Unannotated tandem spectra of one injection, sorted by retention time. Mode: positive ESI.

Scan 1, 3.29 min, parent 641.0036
tall, above 20% of base peak: 603.0276,602.0190 | medium, 5-20%: 641.0103,582.0157,540.0015 | short, below 5%: 608.0486,604.0372,583.0417,518.0004,477.9696,477.0918,393.9691,371.9691,352.9616,312.9840,280.9568,231.0536,99.9919

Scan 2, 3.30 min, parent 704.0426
tall, above 20% of base peak: 644.0109,602.0190 | medium, 5-20%: 645.0175,120.9808 | short, below 5%: 658.7077,644.9747,644.7687,622.0161,604.0451,603.0543,603.0178,582.0124,558.1029,337.2025,256.9935,187.0715,187.0311,125.9925

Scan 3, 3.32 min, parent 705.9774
tall, above 20% of base peak: 644.0121,602.0225 | medium, 5-20%: 705.9875,685.9868,659.9813,646.0465,645.0198,622.0145,582.0262,535.9346,414.9490,220.0476,189.0293,167.9978,144.0364,132.9662 | short, below 5%: 573.0840,267.0433

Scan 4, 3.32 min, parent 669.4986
tall, above 20% of base peak: 622.0297,602.0201 | medium, 5-20%: 640.9905,623.0342,603.0257,562.0111,540.0106,414.4060 | short, below 5%: 603.3337,454.9140,359.1776,269.0760

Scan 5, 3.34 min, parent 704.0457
tall, above 20% of base peak: 644.0095,602.0212 | medium, 5-20%: 701.3970,657.9833,645.0037,641.0000,622.0463,582.0316,580.9806,562.0075,541.0128,508.0278,377.1515,251.0288,221.0285,220.9094,188.0186,187.0019

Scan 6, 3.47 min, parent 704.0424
tall, above 20% of base peak: 645.0135,644.0117 | medium, 5-20%: 685.9944,641.0126,622.0222,603.0197,602.0239,585.1319,582.0072,538.1488,519.0002,425.9303,398.1309,372.8620,228.9717,143.0380 | short, below 5%: 281.0011

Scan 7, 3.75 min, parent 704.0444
tall, above 20% of base peak: 644.0111,602.0247 | medium, 5-20%: 701.3904,685.9545,679.9699,645.0195,641.1162,622.0240,582.9527,581.9949,498.0885,469.4174,255.1132

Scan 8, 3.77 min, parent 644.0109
tall, above 20% of base peak: 644.0072,602.0236 | medium, 5-20%: 639.9698,603.0393,582.0059,561.9995,542.0098,540.0044,538.0095,518.0007,393.9722,173.0479,116.0063 | short, below 5%: 373.9342,371.9700,353.9510,310.8423,287.9713

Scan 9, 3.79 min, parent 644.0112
tall, above 20% of base peak: 644.0111,602.0257 | medium, 5-20%: 641.0121,639.9589,630.9970,622.0182,603.0259,601.9659,583.0342,540.0120,518.0148,501.9910,455.9976,332.9383,289.9600,197.0431,187.9649 | short, below 5%: 396.9623

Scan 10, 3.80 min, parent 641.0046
tall, above 20% of base peak: 602.0247 | medium, 5-20%: 641.0097,622.0210,604.0147,603.0284,582.0048,542.0057,477.9771,455.9913 | short, below 5%: 637.9830,597.9719,562.0175,539.9924,481.0573,415.9856,368.9114,243.0616,230.0053

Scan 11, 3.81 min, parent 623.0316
tall, above 20% of base peak: 623.0327,558.0167,540.0060,477.9890,475.9931,455.9859,393.9698 | medium, 5-20%: 541.0084,457.9841,415.9718,413.9753,353.9550,351.9591,331.9537,289.9436 | short, below 5%: 478.9875,329.9575,287.9453

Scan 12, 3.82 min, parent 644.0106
tall, above 20% of base peak: 644.0097,603.0237,602.0280 | medium, 5-20%: 640.9561,637.9716,622.0192,582.0169,561.9963,540.0181,522.0022,518.0173 | short, below 5%: 641.5132,604.0353,455.9910,415.9681,280.9758,268.8653,255.0737

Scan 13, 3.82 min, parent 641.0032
tall, above 20% of base peak: 602.0202 | medium, 5-20%: 640.9999,603.0228,582.0040,540.0036 | short, below 5%: 622.0350,601.9061,583.0187,582.3782,582.0414,562.9916,558.0103,518.0236,416.1616,410.8837,396.9384,337.9386,167.9926

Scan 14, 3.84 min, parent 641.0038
tall, above 20% of base peak: 602.0215 | medium, 5-20%: 640.9961,603.0261,582.0108,541.9999 | short, below 5%: 632.8311,622.0461,605.0465,552.9163,540.0135,538.0128,520.0190,455.9913,433.9814,426.9086,337.2176,255.9779,175.0130

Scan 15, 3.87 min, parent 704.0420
tall, above 20% of base peak: 644.0052,602.0191 | medium, 5-20%: 645.0291,582.0078,540.0206,513.9468,489.1321,441.1230,410.8419,393.9655,334.9444,290.9203,243.0872,133.9685

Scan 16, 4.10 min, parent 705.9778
tall, above 20% of base peak: 644.0117,602.0280 | medium, 5-20%: 665.9703,646.0119,645.0168,622.0292,603.0219,601.9772,582.0154,252.9928,196.9084,186.9206 | short, below 5%: 540.0070,459.1742

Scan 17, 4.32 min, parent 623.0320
tall, above 20% of base peak: 623.0317,558.0173,540.0057,477.9891,475.9933,455.9862,393.9706 | medium, 5-20%: 541.0070,457.9825,415.9718,413.9760,351.9595,331.9537,291.9380,289.9420 | short, below 5%: 373.9653,329.9575,287.9473

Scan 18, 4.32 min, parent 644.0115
tall, above 20% of base peak: 644.0125,603.0259,602.0231 | medium, 5-20%: 639.9913,622.0260,617.9791,601.8153,582.0092,563.0104,542.0108,540.0037,519.9977,518.0077,436.0089,337.1967,245.0485,233.0464,99.9957

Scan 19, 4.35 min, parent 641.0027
tall, above 20% of base peak: 602.0267 | medium, 5-20%: 640.9948,603.0262,519.9959,518.0014 | short, below 5%: 630.9831,624.0143,583.0129,582.0073,562.0059,539.9868,517.9163,477.9813,456.9829,425.8987,332.9368,212.0179,149.0146

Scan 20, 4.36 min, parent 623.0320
tall, above 20% of base peak: 623.0317,558.0160,540.0055,477.9888,475.9923,455.9871,393.9699 | medium, 5-20%: 541.0076,457.9846,415.9709,413.9770,353.9557,351.9604,331.9532,291.9378,290.9270,289.9413,287.9467

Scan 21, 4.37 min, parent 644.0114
tall, above 20% of base peak: 644.0119,602.0226 | medium, 5-20%: 639.9755,637.9718,603.0422,600.4513,583.0089,582.0086,562.9934,523.0052,455.9849,415.9607,393.9737,337.2061,314.9364,251.0423,204.9833,151.9830

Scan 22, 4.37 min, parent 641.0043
tall, above 20% of base peak: 602.0225 | medium, 5-20%: 641.0104,637.9756,603.0228,582.0257,542.0103,540.0013,517.9966 | short, below 5%: 619.9365,581.9564,562.0179,538.0140,537.2693,477.9880,455.9928,367.9520,319.0349,176.0338

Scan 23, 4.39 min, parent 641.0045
tall, above 20% of base peak: 602.0248 | medium, 5-20%: 641.0031,603.0181,562.0141,519.0146 | short, below 5%: 637.9769,622.0233,604.0365,563.0037,542.0082,465.8363,423.0169,341.2052,337.2162,247.9376,247.0354,245.0744,242.9184

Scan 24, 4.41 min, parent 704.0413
tall, above 20% of base peak: 644.0130 | medium, 5-20%: 685.9633,674.9606,664.9372,646.0236,645.0086,643.7138,603.0543,602.0583,602.0136,517.9282,470.1290,464.0203,357.9851,303.0225,210.8530

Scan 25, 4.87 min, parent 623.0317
tall, above 20% of base peak: 623.0323,558.0169,540.0056,477.9894,475.9933,393.9705 | medium, 5-20%: 541.0082,478.9890,457.9840,455.9866,415.9722,413.9756,351.9594,331.9541,289.9436 | short, below 5%: 395.9680,373.9631,353.9542

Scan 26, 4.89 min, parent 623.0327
tall, above 20% of base peak: 623.0327,558.0167,540.0063,477.9897,475.9944,455.9868,393.9712 | medium, 5-20%: 541.0084,457.9821,415.9731,413.9763,351.9603,331.9536,289.9425 | short, below 5%: 395.9651,353.9545,329.9590,290.9279

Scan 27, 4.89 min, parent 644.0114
tall, above 20% of base peak: 644.0114,603.0323,602.0253 | medium, 5-20%: 641.0171,601.7991,581.9996,540.0153,538.0215,521.9908,519.9971,506.9681,500.0143,496.9946,494.7725,455.9940,339.2180,163.0325,99.9971

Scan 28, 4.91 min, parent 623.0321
tall, above 20% of base peak: 623.0309,558.0165,540.0052,477.9880,475.9919,393.9708 | medium, 5-20%: 541.0087,478.9895,457.9810,455.9861,415.9715,413.9764,353.9550,351.9594,331.9531,289.9414 | short, below 5%: 373.9655,290.9269

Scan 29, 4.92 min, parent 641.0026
tall, above 20% of base peak: 603.0157,602.0231 | medium, 5-20%: 641.0029,582.0101,562.0165,540.9121,540.0123,538.0292,464.9450,320.9955 | short, below 5%: 604.0338,539.9749,393.9665,385.0906,343.0174

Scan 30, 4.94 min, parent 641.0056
tall, above 20% of base peak: 602.0228 | medium, 5-20%: 622.0375,620.0047,603.0232,583.0286,582.0117,540.0024,394.9518,239.0193 | short, below 5%: 622.0732,381.2061,268.9909,267.9760,189.0099

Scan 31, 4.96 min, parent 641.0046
tall, above 20% of base peak: 602.0215 | medium, 5-20%: 641.0070,637.9750,619.9514,603.0299,543.0107,540.0057,528.7878,517.9984,455.9978,372.8655,337.2050 | short, below 5%: 579.0530,506.9902,327.9360,248.9032,216.9329,145.0125

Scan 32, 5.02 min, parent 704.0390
tall, above 20% of base peak: 644.0076 | medium, 5-20%: 697.9788,685.0448,683.1248,679.0024,646.0268,645.0215,641.5758,602.0340,491.1115,485.1668,455.2594,373.0957,346.9238,336.8104,329.1106,293.0309

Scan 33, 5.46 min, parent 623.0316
tall, above 20% of base peak: 623.0330,558.0168,540.0060,477.9890,475.9933,393.9697 | medium, 5-20%: 541.0092,457.9821,455.9868,415.9708,413.9770,351.9599,331.9527,289.9418 | short, below 5%: 478.9857,395.9633,353.9541,291.9399

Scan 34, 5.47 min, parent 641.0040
tall, above 20% of base peak: 603.0211,602.0269 | medium, 5-20%: 641.0070,638.0018,601.9531,582.0169,561.9996,538.0101,419.0282,413.0750,388.2430,360.8756,339.2319,337.2108,318.9887,206.9781

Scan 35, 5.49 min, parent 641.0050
tall, above 20% of base peak: 641.0007,603.0278,602.0242 | medium, 5-20%: 601.9612,599.9980,540.0151,518.9254,432.9699,394.9772,373.9692,216.1183

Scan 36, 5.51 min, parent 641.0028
tall, above 20% of base peak: 603.0201,602.0256 | medium, 5-20%: 641.0112,620.9775,602.9549,537.9141,491.3863,438.1866,438.0509,423.1722,406.9313,358.7904,309.0839,308.9557,245.0849,221.0981,154.0231,116.0365

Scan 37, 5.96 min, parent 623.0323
tall, above 20% of base peak: 623.0308,558.0159,540.0045,477.9878,475.9927,455.9870,393.9694 | medium, 5-20%: 541.0076,457.9832,415.9728,413.9749,353.9546,351.9585,331.9520,289.9411 | short, below 5%: 559.0183,373.9621,329.9554

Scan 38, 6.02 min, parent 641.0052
tall, above 20% of base peak: 602.0256 | medium, 5-20%: 533.2355,443.1804,414.0239,355.2287

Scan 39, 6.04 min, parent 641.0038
tall, above 20% of base peak: 637.9681,621.9714,602.0359,495.9740,429.1542,414.9753,318.8854,301.2013,217.0847,213.0732 | medium, 5-20%: 393.2436

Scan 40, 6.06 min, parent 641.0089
tall, above 20% of base peak: 641.0061,602.0165,552.1554,534.0658,477.9980,371.1723,320.2559,318.9110,316.9767,315.1158,230.9865,229.9569,99.0096

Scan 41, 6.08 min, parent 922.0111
tall, above 20% of base peak: 922.0147 | medium, 5-20%: 789.9958,780.0634,745.3474,598.9365,529.8318,273.9957,239.1041,175.0286,125.0956

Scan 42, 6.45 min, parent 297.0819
tall, above 20% of base peak: 284.0278,283.0310,281.0478,267.0003,265.0207,225.0411 | medium, 5-20%: 285.0320,267.9976,266.9664,256.9124,251.2330,228.0337,226.0383,209.0211,207.0316,204.1121,190.9817,95.0780

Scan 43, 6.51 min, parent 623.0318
tall, above 20% of base peak: 623.0328,558.0170,540.0069,477.9895,475.9932,455.9875,393.9692 | medium, 5-20%: 541.0085,478.9922,457.9826,415.9722,413.9759,351.9606,331.9553,291.9373,289.9412 | short, below 5%: 353.9531,125.9920

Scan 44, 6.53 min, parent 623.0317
tall, above 20% of base peak: 623.0325,558.0169,540.0062,477.9887,475.9931,455.9867,393.9708 | medium, 5-20%: 541.0082,457.9827,415.9705,413.9756,373.9613,353.9576,351.9600,331.9519,289.9431 | short, below 5%: 559.0215,478.9879

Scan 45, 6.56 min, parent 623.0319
tall, above 20% of base peak: 623.0319,558.0170,540.0060,477.9886,475.9926,455.9865,393.9706 | medium, 5-20%: 541.0089,478.9896,457.9843,415.9731,413.9782,373.9642,351.9593,331.9543,291.9381,289.9430 | short, below 5%: 287.9486

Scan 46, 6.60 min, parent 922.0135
tall, above 20% of base peak: 922.0131 | medium, 5-20%: 725.5056,619.3020,401.0259,301.1462,187.0743,163.0321,161.0148,109.0595

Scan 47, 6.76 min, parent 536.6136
tall, above 20% of base peak: 536.6101 | short, below 5%: 389.1150,387.2314,323.1982,320.0650,287.0529,284.3426,284.2997,251.0405,245.0541,208.1012,143.0595,95.0882

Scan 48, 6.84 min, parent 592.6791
tall, above 20% of base peak: 592.6757 | medium, 5-20%: 311.2727,293.1740,282.3170,241.0052,237.1087,228.9733,215.9943,209.1818,164.1523,140.0679

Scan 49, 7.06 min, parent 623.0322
tall, above 20% of base peak: 623.0322,558.0160,540.0048,477.9884,475.9918,455.9868,393.9685 | medium, 5-20%: 559.0190,541.0096,457.9839,415.9712,413.9760,353.9563,351.9589,331.9523,291.9401,289.9423 | short, below 5%: 287.9446

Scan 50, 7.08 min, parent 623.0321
tall, above 20% of base peak: 623.0314,558.0172,540.0056,477.9893,475.9920,393.9706 | medium, 5-20%: 541.0103,457.9839,455.9881,415.9720,413.9751,353.9541,351.9591,331.9535,289.9418,287.9456 | short, below 5%: 478.9873,395.9670

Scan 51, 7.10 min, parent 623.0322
tall, above 20% of base peak: 623.0319,558.0148,540.0046,477.9885,475.9942,455.9867,393.9705 | medium, 5-20%: 541.0055,457.9824,415.9719,413.9758,351.9581,331.9535,329.9578,291.9389,289.9426,269.9376 | short, below 5%: 478.9843

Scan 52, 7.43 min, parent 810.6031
tall, above 20% of base peak: 810.5948,751.5420,627.5389,605.5450,184.0733,146.9822 | medium, 5-20%: 629.5517,628.5355,606.5447,526.3281,333.1985,267.2728,265.2502,256.0110,216.9294,207.9981,168.1519,139.1076

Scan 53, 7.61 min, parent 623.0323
tall, above 20% of base peak: 623.0319,558.0158,540.0057,477.9884,475.9926,393.9706 | medium, 5-20%: 541.0060,457.9827,455.9869,415.9726,413.9753,353.9551,351.9597,331.9547,329.9581,290.9274,289.9435,269.9374

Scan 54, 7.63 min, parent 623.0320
tall, above 20% of base peak: 623.0307,558.0145,540.0048,477.9880,475.9924 | medium, 5-20%: 541.0090,457.9813,455.9834,415.9721,413.9748,393.9702,353.9547,351.9587,331.9515,329.9587,289.9424 | short, below 5%: 478.9883,395.9637

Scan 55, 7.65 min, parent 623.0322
tall, above 20% of base peak: 623.0322,558.0156,540.0053,477.9890,475.9918,393.9689 | medium, 5-20%: 541.0075,478.9846,457.9812,455.9852,415.9728,413.9743,351.9590,331.9530,289.9421,269.9358 | short, below 5%: 559.0188,287.9465

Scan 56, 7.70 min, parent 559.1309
tall, above 20% of base peak: 559.1300 | medium, 5-20%: 357.0665,225.0445 | short, below 5%: 372.0986,359.0656,358.0645,356.0682,302.0529,301.2197,301.0581,300.0643,299.0605,287.0085,285.0132,227.0423,226.0342,224.0635,223.0652

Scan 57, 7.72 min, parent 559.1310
tall, above 20% of base peak: 559.1318 | medium, 5-20%: 301.0616,227.0408 | short, below 5%: 358.0673,357.0620,356.0728,355.0718,300.0605,299.0612,287.0059,286.0089,285.0111,283.0466,228.0425,226.0411,225.0446,224.0657,223.0622

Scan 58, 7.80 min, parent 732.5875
tall, above 20% of base peak: 592.5719,591.5698,339.2894,184.0720 | medium, 5-20%: 593.5836,589.5504,425.3102,309.3251,308.2936,265.2514,253.2817,226.9453,224.1277,197.1292,180.1802,153.1330,141.1625,135.1194

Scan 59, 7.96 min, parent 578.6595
tall, above 20% of base peak: 578.6561 | medium, 5-20%: 576.6331,446.9722,423.7952,352.3902,326.3708,324.3707,291.0359,283.0607,268.3023,123.1168 | short, below 5%: 300.3287,289.2166,284.0153,249.1212,246.1114,195.0959

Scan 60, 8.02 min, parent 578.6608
tall, above 20% of base peak: 578.6560 | medium, 5-20%: 576.6491,506.3663,296.3409,270.3219,267.2675 | short, below 5%: 575.6284,324.3697,278.1177,181.0853

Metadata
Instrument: maXis
Run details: method: C18 reverse phase, ESI positive, maXis Q-TOF; run type: blank
Project: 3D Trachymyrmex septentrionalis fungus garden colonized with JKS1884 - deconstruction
